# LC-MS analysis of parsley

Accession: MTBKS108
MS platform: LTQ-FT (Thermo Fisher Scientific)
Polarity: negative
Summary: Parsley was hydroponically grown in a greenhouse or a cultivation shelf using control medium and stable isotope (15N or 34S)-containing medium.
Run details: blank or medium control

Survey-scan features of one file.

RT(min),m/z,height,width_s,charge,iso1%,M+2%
36.43,736.677,8.5e2,36,-,-,-
36.48,526.208,1.3e3,18,-,-,-
36.48,480.453,9.7e2,13,-,-,-
36.48,1381.255,8.8e2,34,-,-,-
36.65,650.010,1.2e3,49,-,-,-
36.69,581.603,1.2e3,16,-,-,-
36.69,613.912,1.0e3,26,-,-,-
36.78,581.592,1.3e3,32,-,-,-
36.78,613.905,9.7e2,24,-,-,-
36.78,736.686,8.8e2,37,-,-,-
36.83,650.019,1.3e3,34,-,-,-
36.92,581.578,9.3e2,14,-,-,-
36.97,526.210,1.1e3,46,-,-,-
37.10,581.607,1.1e3,49,-,-,-
37.14,581.621,1.2e3,17,-,-,-
37.14,650.047,1.1e3,20,-,-,-
37.14,480.470,8.7e2,30,-,-,-
37.14,736.719,8.4e2,14,-,-,-
37.30,526.216,1.1e3,62,-,-,-
37.30,650.027,1.0e3,41,-,-,-
37.30,736.691,8.4e2,15,-,-,-
37.30,613.919,7.9e2,39,-,-,-
37.42,480.460,8.7e2,30,-,-,-
37.46,581.613,1.4e3,25,-,-,-
37.46,650.036,1.3e3,20,-,-,-
37.46,526.221,1.2e3,18,-,-,-
37.46,613.924,9.6e2,25,-,-,-
37.68,650.006,1.2e3,23,-,-,-
37.68,480.442,1.0e3,26,-,-,-
37.68,736.669,8.7e2,33,-,-,-
37.82,581.586,1.5e3,28,-,-,-
37.82,613.896,9.6e2,28,-,-,-
37.82,1381.221,8.6e2,21,-,-,-
37.86,526.202,1.2e3,18,-,-,-
37.94,480.419,8.4e2,12,-,-,-
38.02,649.995,1.0e3,10,-,-,-
38.15,526.149,8.6e2,18,-,-,-
38.19,649.985,1.0e3,21,-,-,-
38.33,581.543,1.2e3,15,-,-,-
38.33,526.161,1.1e3,16,-,-,-
38.33,649.960,9.5e2,21,-,-,-
38.33,480.407,8.8e2,10,-,-,-
38.38,526.169,1.3e3,23,-,-,-
38.38,581.554,1.3e3,23,-,-,-
38.38,649.971,1.2e3,18,-,-,-
38.38,736.631,8.6e2,38,-,-,-
38.38,613.863,8.6e2,21,-,-,-
38.38,480.416,8.5e2,21,-,-,-
38.46,650.002,1.3e3,21,-,-,-
38.54,581.570,1.4e3,46,-,-,-
38.54,649.989,1.2e3,33,-,-,-
38.54,480.430,8.9e2,33,-,-,-
38.59,581.588,1.2e3,18,-,-,-
38.59,480.441,8.6e2,26,-,-,-
38.68,690.607,8.3e2,21,-,-,-
38.72,581.562,1.4e3,33,-,-,-
38.72,526.177,1.3e3,33,-,-,-
38.72,480.423,1.0e3,31,-,-,-
38.72,613.875,9.4e2,23,-,-,-
38.80,649.968,1.0e3,10,-,-,-
38.84,581.552,1.2e3,12,-,-,-
38.84,526.167,1.0e3,17,-,-,-
38.84,480.415,8.3e2,15,-,-,-
38.88,649.980,1.2e3,33,-,-,-
38.97,613.870,9.8e2,18,-,-,-
38.97,552.485,8.4e2,41,-,-,-
39.06,581.580,1.5e3,65,-,-,-
39.06,526.192,1.3e3,18,-,-,-
39.06,649.999,1.3e3,56,-,-,-
39.06,480.435,1.0e3,13,-,-,-
39.18,480.449,8.0e2,15,-,-,-
39.22,581.604,1.2e3,7,-,-,-
39.22,526.214,1.2e3,7,-,-,-
39.22,650.026,1.1e3,15,-,-,-
39.30,613.887,9.6e2,81,-,-,-
39.34,581.589,1.4e3,30,-,-,-
39.34,526.197,1.4e3,23,-,-,-
39.34,650.009,1.2e3,23,-,-,-
39.34,480.441,9.5e2,23,-,-,-
39.34,613.898,9.4e2,23,-,-,-
39.43,526.203,1.2e3,17,-,-,-
39.60,526.187,1.0e3,33,-,-,-
39.64,581.570,1.0e3,30,-,-,-
39.64,526.182,9.8e2,15,-,-,-
39.64,649.989,9.6e2,30,-,-,-
39.98,650.010,1.2e3,31,-,-,-
39.98,613.899,8.7e2,36,-,-,-
39.98,736.676,8.5e2,36,-,-,-
40.07,526.204,1.2e3,34,-,-,-
40.10,581.595,1.4e3,26,-,-,-
40.10,526.212,1.2e3,16,-,-,-
40.10,480.455,8.9e2,18,-,-,-
40.15,480.449,9.7e2,34,-,-,-
40.37,526.192,1.2e3,67,-,-,-
40.37,736.664,8.6e2,67,-,-,-
40.45,526.171,9.2e2,13,-,-,-
40.45,581.557,8.8e2,10,-,-,-
40.66,650.010,1.1e3,15,-,-,-
40.70,581.581,1.5e3,54,-,-,-
40.70,526.197,1.4e3,56,-,-,-
